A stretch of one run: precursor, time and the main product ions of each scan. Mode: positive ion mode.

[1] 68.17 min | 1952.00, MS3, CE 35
mass/charge = 552.510, 1372.532, 1703.773, 1751.358, 1797.062, 1830.232, 1831.961, 1868.080, 1877.867, 1890.856, 1895.698, 1901.627, 1907.874, 1916.764, 1919.516, 1920.871, 1922.500, 1923.102, 1925.167, 1929.897, 1932.566, 1934.256, 1938.691, 1939.566, 1943.136, 1944.760, 1946.433, 1952.026
Relative = 173, 109, 101, 53, 56, 813, 53, 351, 269, 158, 126, 354, 88, 124, 99, 963, 60, 102, 659, 157, 68, 223, 1000, 116, 91, 109, 197, 168

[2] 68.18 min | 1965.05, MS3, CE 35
mass/charge = 531.430, 1789.163, 1833.391, 1846.158, 1854.854, 1866.195, 1875.165, 1881.102, 1885.544, 1894.650, 1896.395, 1905.443, 1916.676, 1920.891, 1923.093, 1925.603, 1930.525, 1931.558, 1933.285, 1936.358, 1940.899, 1944.541, 1951.562, 1953.811, 1959.079, 1962.231
Relative = 44, 55, 179, 28, 23, 75, 458, 652, 52, 347, 83, 99, 96, 56, 54, 37, 224, 145, 1000, 63, 58, 116, 25, 995, 515, 81

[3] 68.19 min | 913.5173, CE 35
mass/charge = 415.120, 503.206, 522.260, 587.161, 601.436, 607.182, 643.377, 709.652, 724.716, 737.648, 754.585, 769.856, 781.038, 828.717, 850.878, 870.551, 878.676, 894.704, 895.693, 897.033, 898.510
Relative = 793, 540, 344, 664, 1000, 669, 629, 136, 683, 606, 444, 735, 173, 461, 330, 448, 858, 186, 868, 590, 295

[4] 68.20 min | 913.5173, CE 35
mass/charge = 336.185, 491.401, 517.141, 580.479, 624.329, 652.506, 654.962, 767.883, 768.787, 783.651, 800.684, 839.723, 841.626, 854.588, 884.120, 887.616, 896.238, 897.342
Relative = 134, 121, 194, 195, 333, 571, 161, 274, 134, 1000, 141, 119, 229, 158, 185, 347, 778, 106

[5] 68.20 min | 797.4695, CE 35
mass/charge = 227.266, 339.046, 383.262, 405.321, 423.332, 441.295, 581.380, 599.354, 617.118, 635.120, 687.730, 779.227
Relative = 24, 32, 50, 86, 622, 654, 370, 1000, 307, 21, 31, 41

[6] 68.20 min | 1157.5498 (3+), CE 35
mass/charge = 1110.559, 1113.544, 1143.944, 1203.413, 1302.686, 1400.707, 1496.144, 1784.798, 1826.671, 1858.478, 1864.785, 1873.706, 1875.548, 1877.827, 1907.535, 1915.379, 1920.582, 1945.503, 1948.803, 1954.941, 1965.166, 1965.788, 1970.542, 1971.458, 1976.864, 1977.825, 1990.014, 1997.429
Relative = 60, 59, 58, 96, 67, 53, 57, 80, 74, 267, 60, 132, 93, 558, 160, 67, 1000, 50, 307, 157, 58, 196, 134, 366, 192, 66, 317, 526

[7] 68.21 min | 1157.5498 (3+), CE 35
mass/charge = 480.336, 1011.100, 1080.875, 1113.572, 1118.822, 1119.629, 1134.085, 1136.564, 1267.456, 1293.935, 1429.982, 1438.500, 1439.103, 1487.309, 1495.959, 1496.838, 1536.185, 1545.390, 1630.205, 1897.967, 1940.756, 1968.774, 1969.412, 1970.862, 1976.358, 1988.141, 1991.594, 1998.338
Relative = 168, 295, 159, 197, 248, 437, 154, 282, 166, 187, 424, 185, 292, 341, 272, 326, 221, 217, 337, 659, 312, 173, 735, 649, 158, 225, 490, 1000

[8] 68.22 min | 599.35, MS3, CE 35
mass/charge = 187.204, 203.580, 217.364, 233.069, 235.374, 281.376, 283.532, 287.392, 293.077, 365.122, 379.242, 389.273, 395.225, 405.727, 407.443, 423.472, 441.030, 515.898, 517.605, 581.339
Relative = 89, 45, 137, 61, 192, 259, 63, 82, 45, 124, 21, 100, 27, 97, 87, 675, 77, 30, 84, 1000

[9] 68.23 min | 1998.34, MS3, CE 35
mass/charge = 1807.688, 1821.241, 1826.340, 1827.885, 1867.344, 1903.552, 1906.200, 1919.464, 1920.895, 1921.833, 1938.071, 1945.369, 1949.911, 1951.052, 1954.599, 1959.539, 1961.153, 1968.360, 1969.245, 1973.912, 1977.824, 1979.043, 1982.871, 1984.805, 1986.586, 1987.857, 1992.052, 1995.275
Relative = 49, 36, 42, 168, 107, 92, 375, 40, 82, 68, 78, 312, 39, 388, 421, 180, 94, 158, 285, 145, 208, 43, 41, 1000, 41, 92, 255, 79

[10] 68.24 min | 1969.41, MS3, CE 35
mass/charge = 1789.341, 1867.584, 1873.576, 1883.303, 1889.651, 1891.445, 1899.427, 1900.028, 1921.738, 1928.848, 1929.885, 1936.923, 1939.689, 1953.927, 1956.397, 1959.081, 1966.615
Relative = 204, 379, 72, 20, 36, 21, 56, 183, 34, 1000, 100, 64, 22, 179, 29, 65, 139

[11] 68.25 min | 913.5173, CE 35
mass/charge = 424.889, 482.402, 493.372, 509.997, 565.322, 575.314, 595.864, 660.799, 665.403, 677.104, 685.670, 708.382, 741.398, 747.417, 769.666, 777.598, 781.651, 798.255, 808.681, 831.624, 835.559, 850.996, 854.164, 868.593, 877.623, 878.966, 895.781, 897.169
Relative = 166, 186, 303, 367, 310, 119, 251, 141, 230, 141, 136, 112, 273, 307, 158, 180, 430, 201, 106, 149, 188, 325, 604, 224, 1000, 244, 319, 560

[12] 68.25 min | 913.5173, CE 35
mass/charge = 439.323, 531.502, 590.346, 648.254, 695.209, 706.549, 713.137, 726.339, 751.450, 752.465, 763.607, 783.582, 784.763, 786.747, 799.505, 809.901, 816.731, 836.563, 868.526, 869.623, 883.395, 892.575, 896.061, 896.785, 902.862
Relative = 199, 168, 93, 158, 121, 373, 310, 93, 210, 184, 293, 273, 139, 192, 319, 379, 400, 281, 1000, 184, 92, 327, 349, 436, 355

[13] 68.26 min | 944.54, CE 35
mass/charge = 337.690, 523.795, 546.695, 551.746, 561.820, 589.326, 600.457, 602.250, 606.618, 634.521, 637.364, 663.355, 758.618, 772.697, 778.816, 843.379, 877.259, 878.586, 897.502, 899.629, 917.596, 926.570
Relative = 79, 250, 105, 152, 243, 194, 570, 361, 113, 1000, 422, 156, 208, 208, 237, 363, 347, 71, 276, 115, 252, 302

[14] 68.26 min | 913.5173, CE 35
mass/charge = 341.717, 410.226, 427.422, 438.696, 464.452, 596.394, 614.451, 641.484, 648.405, 651.368, 671.507, 679.576, 683.628, 701.240, 713.285, 719.534, 748.819, 751.636, 756.408, 788.483, 797.225, 800.838, 839.212, 848.968, 867.620, 871.465, 887.434, 902.582
Relative = 314, 306, 261, 480, 343, 444, 298, 321, 293, 288, 177, 256, 141, 457, 451, 645, 655, 213, 297, 506, 190, 115, 168, 598, 1000, 103, 226, 260

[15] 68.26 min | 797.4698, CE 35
mass/charge = 302.978, 381.109, 408.240, 423.215, 441.044, 462.437, 554.260, 574.432, 578.406, 581.249, 582.372, 585.320, 596.594, 599.283, 600.536, 651.675, 652.571, 653.974, 679.438, 681.508, 685.890, 699.589, 723.365, 727.350, 733.239, 735.429, 740.601, 763.518
Relative = 189, 157, 148, 268, 555, 149, 181, 195, 169, 271, 406, 249, 281, 1000, 820, 260, 156, 395, 350, 184, 328, 157, 262, 487, 300, 148, 148, 212

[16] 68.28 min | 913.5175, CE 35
mass/charge = 374.026, 468.113, 539.003, 557.197, 603.226, 624.473, 628.201, 630.203, 670.652, 722.679, 725.163, 782.294, 793.252, 854.309, 880.888, 885.091, 895.467, 896.262
Relative = 177, 363, 235, 333, 289, 314, 148, 138, 142, 265, 128, 196, 191, 265, 1000, 109, 187, 109

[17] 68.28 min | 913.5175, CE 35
mass/charge = 303.330, 309.070, 369.419, 392.819, 523.327, 537.410, 555.507, 559.432, 563.235, 575.483, 589.539, 611.570, 614.540, 624.856, 699.309, 757.518, 758.211, 767.482, 790.995, 826.551, 834.543, 838.539, 849.033, 896.308
Relative = 224, 142, 215, 643, 556, 162, 529, 445, 313, 132, 82, 394, 433, 174, 112, 857, 222, 174, 136, 162, 413, 1000, 183, 224

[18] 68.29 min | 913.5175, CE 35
mass/charge = 304.974, 342.220, 386.373, 472.806, 539.438, 542.479, 543.986, 587.906, 633.221, 652.494, 656.500, 665.893, 667.074, 669.707, 670.394, 699.243, 723.856, 743.248, 748.757, 784.533, 792.322, 799.809, 827.611, 840.185, 859.056, 876.791, 893.010, 897.528
Relative = 229, 168, 144, 111, 184, 141, 240, 320, 312, 179, 369, 659, 137, 130, 152, 181, 164, 180, 164, 342, 448, 336, 1000, 125, 182, 244, 393, 354

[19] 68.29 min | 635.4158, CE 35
mass/charge = 245.189, 247.005, 263.251, 285.938, 373.104, 384.016, 426.023, 439.306, 440.880, 458.417, 494.246, 503.355, 504.087, 505.081, 506.336, 510.499, 528.024, 557.418, 576.217, 598.974, 599.643, 603.279, 608.652, 609.603, 615.624, 616.370, 617.300, 619.426
Relative = 57, 78, 73, 68, 190, 78, 88, 154, 183, 75, 228, 103, 75, 131, 152, 100, 180, 129, 78, 313, 277, 395, 185, 124, 72, 236, 1000, 356

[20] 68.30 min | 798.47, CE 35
mass/charge = 246.190, 365.264, 406.161, 423.393, 424.368, 441.403, 442.277, 456.319, 495.728, 515.624, 521.618, 568.281, 578.335, 581.171, 581.860, 582.497, 592.738, 599.290, 600.369, 601.059, 618.451, 622.774, 735.848, 737.176, 741.558, 746.143, 757.654, 780.235
Relative = 35, 52, 79, 263, 429, 297, 417, 34, 37, 38, 34, 67, 39, 53, 56, 401, 68, 157, 1000, 36, 52, 36, 67, 31, 38, 98, 93, 151

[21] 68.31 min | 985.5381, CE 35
mass/charge = 519.447, 525.290, 539.311, 578.385, 624.577, 627.793, 631.751, 642.179, 677.600, 680.571, 689.601, 691.140, 754.276, 795.872, 797.507, 813.572, 839.637, 854.634, 891.084, 897.963, 910.964, 927.006, 937.527, 939.574, 945.930, 946.622, 967.586, 981.299
Relative = 761, 320, 233, 260, 260, 222, 373, 396, 976, 343, 738, 380, 746, 881, 358, 540, 272, 331, 932, 1000, 672, 976, 149, 586, 746, 465, 531, 233

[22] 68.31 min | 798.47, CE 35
mass/charge = 290.106, 386.335, 405.468, 406.450, 412.690, 423.512, 424.381, 441.688, 442.467, 483.534, 499.566, 536.404, 558.957, 578.296, 579.340, 581.498, 582.547, 599.310, 600.383, 604.580, 617.542, 618.380, 622.270, 667.552, 744.103, 779.361, 780.513, 781.541
Relative = 46, 32, 103, 62, 32, 321, 236, 595, 469, 26, 36, 49, 40, 39, 37, 252, 265, 341, 1000, 37, 33, 184, 32, 81, 28, 30, 72, 53

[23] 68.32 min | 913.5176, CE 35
mass/charge = 552.287, 581.413, 604.373, 635.228, 722.546, 745.647, 750.231, 760.057, 770.031, 784.113, 785.098, 793.489, 794.193, 799.713, 802.583, 805.298, 822.073, 826.608, 837.680, 848.448, 863.483, 872.459, 885.627, 888.719, 897.498, 899.141, 900.461, 901.992
Relative = 153, 230, 323, 669, 186, 159, 231, 486, 280, 467, 203, 140, 241, 166, 349, 134, 220, 356, 199, 230, 203, 1000, 208, 137, 855, 399, 154, 255

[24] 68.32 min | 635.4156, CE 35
mass/charge = 241.110, 245.077, 305.112, 333.409, 381.065, 408.211, 423.376, 432.400, 455.318, 468.917, 470.390, 494.298, 496.016, 498.473, 510.212, 522.185, 523.419, 582.870, 587.410, 589.504, 598.060, 599.482, 603.145, 617.332, 624.036, 624.966, 626.032, 627.024
Relative = 88, 93, 72, 106, 90, 81, 223, 88, 73, 95, 88, 544, 158, 63, 151, 63, 92, 130, 73, 81, 81, 201, 110, 1000, 410, 241, 128, 81

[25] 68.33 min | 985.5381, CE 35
mass/charge = 501.171, 527.548, 707.378, 723.611, 736.516, 739.441, 827.781, 863.086, 869.614, 876.194, 968.459
Relative = 204, 155, 318, 245, 790, 180, 75, 157, 131, 1000, 328

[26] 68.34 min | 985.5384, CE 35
mass/charge = 337.217, 485.570, 523.275, 525.312, 575.560, 611.744, 642.115, 655.665, 664.477, 686.828, 705.543, 761.619, 763.691, 769.688, 787.126, 798.540, 814.741, 842.365, 849.695, 867.951, 872.905, 886.502, 911.973, 923.780, 926.621, 966.911, 967.684, 968.814
Relative = 311, 459, 163, 194, 241, 1000, 258, 674, 621, 396, 396, 162, 161, 271, 108, 247, 258, 709, 322, 472, 526, 120, 239, 162, 815, 333, 973, 542

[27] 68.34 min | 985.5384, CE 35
mass/charge = 353.319, 475.499, 526.315, 591.422, 620.364, 630.299, 715.026, 810.317, 837.342, 838.549, 846.187, 855.320, 859.461, 869.728, 875.489, 885.237, 910.514, 913.120, 914.476, 924.807, 942.721, 949.704, 950.616, 967.813, 968.921
Relative = 129, 109, 91, 143, 98, 209, 77, 129, 144, 41, 63, 175, 122, 42, 28, 133, 155, 122, 230, 391, 1000, 133, 101, 69, 39

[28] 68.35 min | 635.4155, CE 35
mass/charge = 217.039, 236.108, 280.876, 307.067, 325.342, 360.219, 366.100, 383.201, 405.237, 441.149, 479.669, 481.262, 494.366, 510.559, 522.598, 548.736, 554.418, 557.529, 562.483, 575.457, 581.636, 591.482, 592.393, 598.347, 599.381, 603.480, 617.614, 626.146
Relative = 70, 67, 159, 81, 261, 149, 67, 67, 95, 247, 209, 136, 835, 134, 60, 237, 91, 83, 185, 126, 313, 135, 155, 122, 487, 149, 1000, 341

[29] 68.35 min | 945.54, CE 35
mass/charge = 284.069, 320.277, 472.538, 505.393, 585.727, 685.347, 705.311, 722.453, 733.223, 743.732, 757.537, 782.496, 796.549, 798.267, 799.313, 839.446, 850.415, 876.707, 885.417, 890.531, 901.643, 905.762, 913.571, 918.572, 923.747, 927.585, 931.268
Relative = 209, 240, 94, 338, 175, 125, 78, 102, 1000, 63, 78, 552, 250, 217, 209, 403, 148, 171, 634, 147, 72, 87, 273, 419, 852, 688, 188

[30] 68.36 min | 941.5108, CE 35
mass/charge = 351.231, 428.273, 458.738, 514.568, 557.369, 580.082, 581.317, 617.019, 666.207, 697.252, 711.925, 719.990, 729.217, 796.920, 814.239, 817.188, 819.308, 849.433, 863.070, 877.202, 881.602, 898.938, 905.616, 906.978, 912.728, 924.502, 925.573, 930.424
Relative = 312, 262, 412, 226, 265, 292, 258, 283, 222, 288, 636, 270, 253, 890, 319, 373, 270, 317, 311, 1000, 257, 709, 250, 586, 240, 504, 762, 703

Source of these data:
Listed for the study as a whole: food metagenome, blank sample
Mass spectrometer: LTQ-FT (Thermo Fisher Scientific)
Sample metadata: food: Natto; organism: food metagenome
Project: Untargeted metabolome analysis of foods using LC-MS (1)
